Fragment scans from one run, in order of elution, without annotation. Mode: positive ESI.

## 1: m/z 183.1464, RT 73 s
m/z (Th) | INTENSITY
55.0093 | 0.151
55.0457 | 0.136
70.0549 | 1.000
79.0395 | 0.070
82.0533 | 0.061
94.0506 | 0.059
95.0602 | 0.130
110.0481 | 0.111
111.0512 | 0.116
113.0157 | 0.082
115.0420 | 0.067
117.0445 | 0.102
144.0627 | 0.067
156.0643 | 0.060

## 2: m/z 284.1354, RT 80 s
m/z (Th) | INTENSITY
115.0820 | 0.055
130.0560 | 1.000
131.0619 | 0.085
132.0691 | 0.063
170.0529 | 0.056
267.0982 | 0.045

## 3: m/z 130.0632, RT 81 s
m/z (Th) | INTENSITY
73.0211 | 0.933
77.0289 | 1.000
78.0268 | 0.769
91.0469 | 0.223
97.0662 | 0.419
117.0618 | 0.161

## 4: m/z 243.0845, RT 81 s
m/z (Th) | INTENSITY
70.0580 | 0.431
120.0727 | 1.000
171.0840 | 0.567
172.0755 | 0.282
173.0808 | 0.342
185.1002 | 0.247
200.0743 | 0.464
203.0717 | 0.201
203.1135 | 0.234
216.0629 | 0.210
216.1369 | 0.177
217.1398 | 0.226
219.1366 | 0.847
226.0554 | 0.266

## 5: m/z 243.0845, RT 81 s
m/z (Th) | INTENSITY
70.0587 | 0.194
72.0757 | 0.208
105.0656 | 0.333
120.0722 | 1.000
125.0963 | 0.162
139.0781 | 0.150
143.0747 | 0.156
155.0643 | 0.182
170.0688 | 0.153
172.0785 | 0.632
173.0766 | 0.297
198.0546 | 0.981
199.0609 | 0.226
200.0719 | 0.324

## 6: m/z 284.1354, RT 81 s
m/z (Th) | INTENSITY
103.0421 | 0.183
115.0789 | 0.142
130.0552 | 1.000
134.0880 | 0.084
137.0464 | 0.100
170.0519 | 0.189
211.0812 | 0.270
223.0813 | 0.167
227.0641 | 0.114
267.0775 | 0.155
267.1050 | 0.796
268.1013 | 0.094
269.8655 | 0.107
284.1314 | 0.622

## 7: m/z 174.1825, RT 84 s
m/z (Th) | INTENSITY
57.0584 | 0.343
62.0522 | 0.351
95.0754 | 0.162
106.0530 | 0.168
117.0426 | 0.169
130.0519 | 0.327
131.0596 | 0.388
144.0299 | 0.458
146.0836 | 1.000
155.8177 | 0.178
156.1612 | 0.308
158.0573 | 0.328
160.0239 | 0.164
160.0592 | 0.471

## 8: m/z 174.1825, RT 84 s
m/z (Th) | INTENSITY
57.0611 | 0.820
58.0556 | 0.242
62.0499 | 1.000
63.0539 | 0.187
71.0753 | 0.160
87.0308 | 0.117
105.0550 | 0.230
119.0599 | 0.267
134.0691 | 0.119
146.0779 | 0.245
147.0513 | 0.337
147.0821 | 0.127
149.0434 | 0.240
156.1658 | 0.205

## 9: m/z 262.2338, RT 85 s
m/z (Th) | INTENSITY
71.0755 | 0.913
85.0524 | 0.390
88.0651 | 0.590
109.0379 | 1.000
200.1860 | 0.657
201.1874 | 0.567
220.0743 | 0.304

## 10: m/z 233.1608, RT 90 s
m/z (Th) | INTENSITY
86.0694 | 0.468
120.0496 | 0.282
122.0568 | 0.093
122.0696 | 0.142
129.0391 | 0.091
148.0438 | 0.073
177.1126 | 0.080
188.1092 | 1.000
189.1085 | 0.162
190.1108 | 0.114
192.0309 | 0.089
207.1253 | 0.077
216.1023 | 0.078
217.0815 | 0.101

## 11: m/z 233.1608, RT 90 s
m/z (Th) | INTENSITY
65.0131 | 0.232
78.0130 | 0.234
91.0261 | 0.359
93.0433 | 0.242
105.0411 | 0.474
115.0228 | 0.233
131.0231 | 0.276
131.0379 | 0.337
136.0455 | 0.235
144.0457 | 0.243
184.8651 | 0.227
193.0497 | 0.235
205.0372 | 0.463
206.0490 | 1.000

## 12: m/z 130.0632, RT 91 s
m/z (Th) | INTENSITY
55.0467 | 0.203
58.0604 | 0.171
59.0651 | 0.123
60.0729 | 0.360
72.0775 | 0.242
73.0209 | 0.811
77.0310 | 0.548
79.0408 | 0.158
91.0463 | 0.394
102.0229 | 0.140
103.0471 | 1.000
105.0299 | 0.154
105.0635 | 0.725
117.0705 | 0.357

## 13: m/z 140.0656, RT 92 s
m/z (Th) | INTENSITY
52.9952 | 0.064
56.0434 | 0.062
80.9856 | 0.071
81.0475 | 0.186
84.0571 | 0.041
96.0709 | 1.000
97.0730 | 0.130

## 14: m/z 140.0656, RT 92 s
m/z (Th) | INTENSITY
53.0328 | 0.533
54.0295 | 0.141
81.0459 | 0.330
82.0572 | 0.203
82.1189 | 0.195
89.0305 | 0.436
96.0707 | 0.173
97.0754 | 0.139
109.0429 | 0.209
112.0825 | 0.164
115.0289 | 0.201
115.0449 | 1.000
127.0447 | 0.149
128.0549 | 0.429

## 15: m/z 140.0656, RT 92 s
m/z (Th) | INTENSITY
55.0363 | 0.218
63.0174 | 0.527
70.0577 | 0.603
75.0193 | 0.241
77.0301 | 0.930
78.0385 | 1.000
80.0420 | 0.164
88.0094 | 0.163
90.0404 | 0.207
95.0534 | 0.348
101.0312 | 0.517
102.0446 | 0.193
113.0280 | 0.231
115.0484 | 0.522

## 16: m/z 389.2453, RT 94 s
m/z (Th) | INTENSITY
144.0746 | 0.028
272.0991 | 0.019
285.1171 | 0.023
317.0278 | 0.026
338.2032 | 0.020
356.1329 | 0.007
373.2239 | 0.016
389.2438 | 1.000

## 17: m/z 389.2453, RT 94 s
m/z (Th) | INTENSITY
120.0466 | 0.019
121.0584 | 0.031
183.0910 | 0.017
197.1061 | 0.021
217.0570 | 0.035
222.1115 | 0.027
244.1709 | 0.015
282.0393 | 0.024
301.1375 | 0.023
315.0598 | 0.022
363.0831 | 0.030
372.1997 | 0.015
386.9781 | 0.014
389.2442 | 1.000

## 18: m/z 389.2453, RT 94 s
m/z (Th) | INTENSITY
57.0649 | 0.403
91.0477 | 0.240
120.0770 | 0.225
124.0817 | 0.296
147.0862 | 0.182
171.0598 | 0.184
202.0865 | 0.225
214.1100 | 0.221
219.0616 | 0.319
232.0892 | 0.217
247.0983 | 0.249
327.9764 | 0.234
344.2098 | 0.171
389.2431 | 1.000

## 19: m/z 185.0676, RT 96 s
m/z (Th) | INTENSITY
65.0322 | 0.277
70.0567 | 0.308
77.0317 | 1.000
78.0417 | 0.344
92.0398 | 0.329
103.0450 | 0.427
104.0485 | 0.465
105.0233 | 0.380
115.0478 | 0.603
130.0531 | 0.866
140.0490 | 0.714
142.0519 | 0.298
143.0627 | 0.486
173.0381 | 0.579

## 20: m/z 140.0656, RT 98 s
m/z (Th) | INTENSITY
54.0318 | 0.222
55.0490 | 0.369
69.0649 | 0.625
70.0592 | 0.483
80.0420 | 0.373
81.0476 | 0.330
84.0749 | 0.216
94.0489 | 0.640
96.0746 | 0.373
97.0682 | 0.451
113.0337 | 0.376
115.0495 | 0.719
123.0503 | 0.230
128.0549 | 1.000

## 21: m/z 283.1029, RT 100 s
m/z (Th) | INTENSITY
108.0382 | 0.075
166.0819 | 0.082
168.0558 | 0.037
172.1249 | 0.074
177.0904 | 0.062
192.0970 | 0.039
214.9578 | 0.051
223.0902 | 0.044
242.1868 | 0.043
257.1558 | 0.055
265.0916 | 0.063
266.9984 | 0.042
268.9863 | 0.059
283.1020 | 1.000

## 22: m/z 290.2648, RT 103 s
m/z (Th) | INTENSITY
57.0649 | 0.104
69.0655 | 0.161
70.0610 | 0.113
81.0666 | 0.161
88.0707 | 0.148
95.0835 | 0.132
109.0994 | 0.161
118.0791 | 0.134
125.0913 | 0.205
177.0373 | 0.147
228.2271 | 1.000
229.2347 | 0.237
272.2628 | 0.104
290.2645 | 0.663

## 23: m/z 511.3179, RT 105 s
m/z (Th) | INTENSITY
126.0080 | 0.019
164.0244 | 0.019
204.0609 | 0.014
233.0856 | 0.025
243.1747 | 0.016
368.1538 | 0.019
380.2134 | 0.019
383.0805 | 0.022
404.2064 | 0.017
422.2179 | 0.036
456.1448 | 0.013
493.2635 | 0.073
494.2821 | 0.015
511.3177 | 1.000

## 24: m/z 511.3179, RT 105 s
m/z (Th) | INTENSITY
74.0564 | 0.086
154.0438 | 0.084
185.0801 | 0.031
192.0615 | 0.037
263.1699 | 0.051
280.1635 | 0.033
331.2470 | 0.029
352.1880 | 0.046
404.2151 | 0.043
420.2173 | 0.041
422.2260 | 0.060
476.2418 | 0.035
493.2676 | 0.066
511.3196 | 1.000

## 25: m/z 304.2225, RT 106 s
m/z (Th) | INTENSITY
70.0522 | 0.251
103.0378 | 0.674
123.1026 | 1.000
149.1143 | 0.331
154.0142 | 0.274
181.0656 | 0.473
195.1010 | 0.669
234.0742 | 0.539
235.0670 | 0.395
243.1461 | 0.361
245.1925 | 0.315
260.2281 | 0.616
266.0894 | 0.345
266.1458 | 0.350

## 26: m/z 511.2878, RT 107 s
m/z (Th) | INTENSITY
100.0244 | 0.171
108.0639 | 0.266
246.0573 | 0.309
321.1642 | 0.167
342.1861 | 0.188
404.2030 | 0.180
422.2170 | 0.291
438.2192 | 0.280
475.2389 | 0.219
476.2443 | 0.267
493.2565 | 1.000
494.2660 | 0.395
495.2717 | 0.612
496.2697 | 0.182

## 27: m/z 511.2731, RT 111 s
m/z (Th) | INTENSITY
74.0576 | 0.805
97.0232 | 0.593
100.0376 | 0.938
105.0659 | 0.729
107.0448 | 0.524
109.0975 | 1.000
126.0149 | 0.952
135.1140 | 0.644
154.0457 | 0.652
164.0299 | 0.548
164.0659 | 0.533
179.0772 | 0.584
253.1911 | 0.879
279.1732 | 0.718

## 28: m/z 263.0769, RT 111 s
m/z (Th) | INTENSITY
81.0300 | 0.032
95.0798 | 0.029
135.0378 | 0.036
149.0895 | 0.027
156.0444 | 0.027
175.1374 | 0.027
179.1382 | 0.034
189.1603 | 0.050
191.0805 | 0.031
206.0800 | 0.066
209.1248 | 0.035
235.0755 | 0.065
252.0627 | 0.042
263.0774 | 1.000

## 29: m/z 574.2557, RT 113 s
m/z (Th) | INTENSITY
140.0614 | 0.041
266.0662 | 0.027
277.1211 | 0.024
289.1407 | 0.019
294.9970 | 0.030
319.0950 | 0.022
330.1606 | 0.057
470.1997 | 0.044
533.1964 | 0.033
533.2219 | 0.022
533.2548 | 0.020
540.2947 | 0.019
565.8861 | 0.031
574.2626 | 1.000

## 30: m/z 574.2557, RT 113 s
m/z (Th) | INTENSITY
55.0492 | 0.157
72.0798 | 0.368
73.0592 | 0.152
83.0435 | 0.290
120.0409 | 0.183
135.1136 | 0.154
159.0845 | 0.238
171.1447 | 0.187
189.1376 | 0.209
239.1368 | 0.161
268.1459 | 0.249
533.2453 | 0.262
557.3633 | 0.270
574.2598 | 1.000

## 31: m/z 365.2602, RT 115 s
m/z (Th) | INTENSITY
150.0719 | 0.081
165.0728 | 0.020
174.0867 | 0.027
251.0410 | 0.020
268.0726 | 0.017
299.2651 | 0.006
347.1914 | 0.028
350.1891 | 0.043
352.4177 | 0.019
365.2623 | 1.000

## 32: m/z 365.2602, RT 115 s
m/z (Th) | INTENSITY
56.9611 | 0.281
60.0481 | 0.458
99.0501 | 1.000
119.0581 | 0.422
124.9993 | 0.833
164.0175 | 0.610
165.9975 | 0.309
167.0844 | 0.356
181.0535 | 0.356
188.0812 | 0.386
212.0648 | 0.297
223.0552 | 0.326
240.2309 | 0.371
241.2262 | 0.290

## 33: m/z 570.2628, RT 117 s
m/z (Th) | INTENSITY
95.0466 | 0.271
203.0806 | 0.030
214.0477 | 0.040
227.0878 | 0.049
266.1023 | 0.150
282.1569 | 0.135
291.0823 | 0.021
443.1953 | 0.096
455.1111 | 0.071
531.2360 | 0.046
542.2819 | 0.085
543.2685 | 0.039
570.2640 | 1.000

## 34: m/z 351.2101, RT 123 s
m/z (Th) | INTENSITY
240.2359 | 0.020
253.1494 | 0.009
351.2125 | 1.000

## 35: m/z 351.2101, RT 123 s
m/z (Th) | INTENSITY
67.0519 | 0.057
123.0782 | 0.039
149.1268 | 0.047
181.0085 | 0.033
198.1285 | 0.012
215.0524 | 0.021
222.1018 | 0.011
253.1346 | 0.033
268.1686 | 0.020
319.1910 | 0.022
333.1320 | 0.014
333.1959 | 0.029
351.2117 | 1.000

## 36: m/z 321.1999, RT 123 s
m/z (Th) | INTENSITY
69.0649 | 0.448
88.0170 | 0.401
91.0539 | 0.997
119.0825 | 0.261
120.0850 | 0.479
168.1502 | 0.152
238.1294 | 0.420
252.1256 | 0.238
275.2419 | 0.404
280.1966 | 0.248
304.0898 | 0.312
319.3440 | 1.000

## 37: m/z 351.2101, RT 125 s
m/z (Th) | INTENSITY
67.0520 | 0.520
77.0358 | 0.253
81.0682 | 0.607
83.0895 | 0.246
94.9991 | 0.120
105.0210 | 0.385
195.0952 | 0.298
203.1376 | 0.361
205.0660 | 0.245
206.0735 | 0.318
215.1652 | 0.231
219.1749 | 1.000
264.1454 | 0.204
272.1146 | 0.107

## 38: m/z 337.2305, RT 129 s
m/z (Th) | INTENSITY
102.1067 | 0.057
106.0910 | 0.108
159.0411 | 0.090
169.1031 | 0.120
182.1041 | 0.010
217.7711 | 0.030
229.1135 | 0.090
250.1160 | 0.148
250.1456 | 0.110
320.2064 | 0.109
333.1872 | 0.107
333.8219 | 0.179
337.2329 | 1.000

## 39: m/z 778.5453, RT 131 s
m/z (Th) | INTENSITY
57.0679 | 0.010
89.0584 | 0.041
115.0714 | 0.025
133.0834 | 0.033
140.0648 | 0.023
159.1015 | 0.010
171.1689 | 0.072
397.2336 | 0.016
485.2944 | 0.010
761.5295 | 0.012
761.5527 | 0.016
762.5269 | 0.024
763.6607 | 0.015
778.5513 | 1.000

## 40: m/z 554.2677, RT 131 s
m/z (Th) | INTENSITY
117.0882 | 0.034
133.0836 | 0.051
265.1560 | 0.035
302.2830 | 0.015
309.1164 | 0.012
423.6582 | 0.012
438.3389 | 0.017
515.2432 | 0.035
537.3588 | 0.042
538.2783 | 0.050
539.4035 | 0.109
541.3837 | 0.023
554.2732 | 1.000

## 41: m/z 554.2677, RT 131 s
m/z (Th) | INTENSITY
71.0506 | 0.531
73.0640 | 0.162
133.0848 | 0.891
143.0672 | 0.247
177.1131 | 0.313
218.1171 | 0.654
239.1457 | 0.891
255.2298 | 0.545
303.1491 | 1.000
375.2126 | 0.414
453.3272 | 0.256
526.2862 | 0.386
541.6949 | 0.166
551.1598 | 0.146

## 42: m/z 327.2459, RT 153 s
m/z (Th) | INTENSITY
268.3312 | 1.000
274.2907 | 0.740

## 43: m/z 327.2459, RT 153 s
m/z (Th) | INTENSITY
88.0876 | 0.853
268.3233 | 0.617
310.3227 | 1.000

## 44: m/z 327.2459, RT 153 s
m/z (Th) | INTENSITY
57.0815 | 0.420
70.0800 | 0.621
71.0970 | 0.633
88.0887 | 1.000
98.1125 | 0.050

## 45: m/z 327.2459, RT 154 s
m/z (Th) | INTENSITY
109.1003 | 0.025
133.0875 | 0.074
143.1019 | 0.049
259.2397 | 0.045
273.0759 | 0.009
274.0710 | 0.016
310.3107 | 0.146
311.3088 | 0.042
327.2491 | 1.000

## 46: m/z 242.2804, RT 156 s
m/z (Th) | INTENSITY
57.0691 | 0.217
71.0873 | 0.044
83.0829 | 0.019
85.1036 | 0.047
99.1143 | 0.012
134.0972 | 0.016
225.0712 | 0.011
242.2817 | 1.000

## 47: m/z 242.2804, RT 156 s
m/z (Th) | INTENSITY
57.0689 | 1.000
77.0393 | 0.218
93.0674 | 0.081
165.8751 | 0.155
173.1048 | 0.153
197.0838 | 0.071

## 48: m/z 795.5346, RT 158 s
m/z (Th) | INTENSITY
343.2334 | 0.018
795.5423 | 1.000

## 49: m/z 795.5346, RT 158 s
m/z (Th) | INTENSITY
123.1140 | 0.034
152.0002 | 0.010
177.1599 | 0.018
187.0938 | 0.037
286.3050 | 0.024
479.1341 | 0.021
553.1357 | 0.024
576.3808 | 0.018
595.3281 | 0.013
613.2169 | 0.027
711.3165 | 0.013
771.4592 | 0.010
790.8547 | 0.012
795.5414 | 1.000

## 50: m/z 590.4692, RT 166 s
m/z (Th) | INTENSITY
150.0244 | 0.015
173.1308 | 0.028
216.0741 | 0.017
317.1379 | 0.043
492.4039 | 0.042
516.3806 | 0.010
572.4453 | 0.029
590.4736 | 1.000

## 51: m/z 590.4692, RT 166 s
m/z (Th) | INTENSITY
163.0650 | 0.091
169.0719 | 0.094
293.1718 | 0.082
403.1694 | 0.122
432.3015 | 0.126
456.2341 | 0.086
472.3959 | 0.188
473.3871 | 0.248
490.4174 | 0.090
491.3996 | 0.561
493.4247 | 0.114
572.4549 | 0.132
573.4577 | 0.186
590.4750 | 1.000

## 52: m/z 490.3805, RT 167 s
m/z (Th) | INTENSITY
192.7731 | 0.764
238.2476 | 0.708
263.0606 | 0.818
319.1725 | 0.492
328.2619 | 1.000
331.3373 | 0.563
354.2722 | 0.569
377.2564 | 0.696
391.3253 | 0.633
429.2472 | 0.548
447.2788 | 0.504
472.3876 | 0.652
473.2821 | 0.482
475.2459 | 0.583

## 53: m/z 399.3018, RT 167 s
m/z (Th) | INTENSITY
80.9511 | 0.026
109.0609 | 0.193
284.2726 | 0.091
313.2278 | 0.047
367.1241 | 0.031
376.2170 | 0.077
399.3034 | 1.000

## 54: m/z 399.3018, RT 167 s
m/z (Th) | INTENSITY
64.9785 | 0.036
73.0616 | 0.103
87.0480 | 0.256
88.0769 | 0.133
141.1287 | 0.075
243.1346 | 0.090
283.2625 | 0.117
290.2880 | 0.201
296.2939 | 0.040
302.2412 | 0.034
339.3349 | 0.068
363.2540 | 0.052
369.2379 | 0.058
399.3033 | 1.000

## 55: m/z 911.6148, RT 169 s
m/z (Th) | INTENSITY
481.7962 | 0.011
542.8719 | 0.079
577.0942 | 0.034
645.6275 | 0.033
752.5508 | 0.023
850.4560 | 0.040
857.2871 | 0.030
860.8536 | 0.037
879.7258 | 0.021
905.0306 | 0.020
911.6265 | 1.000

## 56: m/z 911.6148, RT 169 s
m/z (Th) | INTENSITY
107.0827 | 0.131
156.0936 | 0.136
201.0956 | 0.047
204.0874 | 0.086
372.2439 | 0.085
483.2065 | 0.078
517.3750 | 0.051
736.3077 | 0.049
776.3816 | 0.070
779.1917 | 0.052
822.4077 | 0.078
827.4233 | 0.054
857.4482 | 0.044
911.6179 | 1.000

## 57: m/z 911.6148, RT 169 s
m/z (Th) | INTENSITY
72.0811 | 0.151
73.0264 | 0.266
184.0703 | 0.264
205.1636 | 0.210
219.1703 | 0.110
268.1472 | 0.125
359.1522 | 0.100
370.8058 | 0.120
380.2324 | 0.118
475.1864 | 0.114
524.1282 | 0.094
777.3190 | 0.090
858.2697 | 0.111
911.6180 | 1.000

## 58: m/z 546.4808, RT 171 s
m/z (Th) | INTENSITY
60.0444 | 0.031
137.1295 | 0.053
197.2251 | 0.090
234.1620 | 0.094
238.1249 | 0.112
302.2970 | 0.074
341.7717 | 0.072
528.3590 | 0.035
528.4827 | 0.044
529.0215 | 0.012
529.5118 | 0.053
530.4005 | 0.075
532.2744 | 0.035
546.4844 | 1.000

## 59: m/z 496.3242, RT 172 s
m/z (Th) | INTENSITY
71.0851 | 0.026
88.0794 | 0.036
89.0556 | 0.019
207.0300 | 0.016
226.0419 | 0.015
256.2631 | 0.367
257.0936 | 0.036
257.2640 | 0.092
258.2635 | 0.030
330.2704 | 0.021
377.1437 | 0.022
438.2014 | 0.022
478.3131 | 0.034
496.3286 | 1.000

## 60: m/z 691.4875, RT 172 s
m/z (Th) | INTENSITY
252.7295 | 0.006
395.2773 | 0.008
396.1166 | 0.006
493.3628 | 0.006
557.3466 | 0.009
573.2294 | 0.011
580.4297 | 0.005
646.2601 | 0.008
687.4800 | 0.006
687.8061 | 0.010
687.8506 | 0.008
688.4653 | 0.007
688.6773 | 0.006
691.4938 | 1.000

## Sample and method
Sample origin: Antarctic bacteria
Mass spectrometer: Agilent QTOF
Preparation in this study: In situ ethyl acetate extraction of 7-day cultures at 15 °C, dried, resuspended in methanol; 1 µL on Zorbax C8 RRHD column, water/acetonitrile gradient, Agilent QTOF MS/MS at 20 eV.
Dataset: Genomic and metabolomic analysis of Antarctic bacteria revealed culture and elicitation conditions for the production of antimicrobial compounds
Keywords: Metabolome, Antarctic, Bacteria
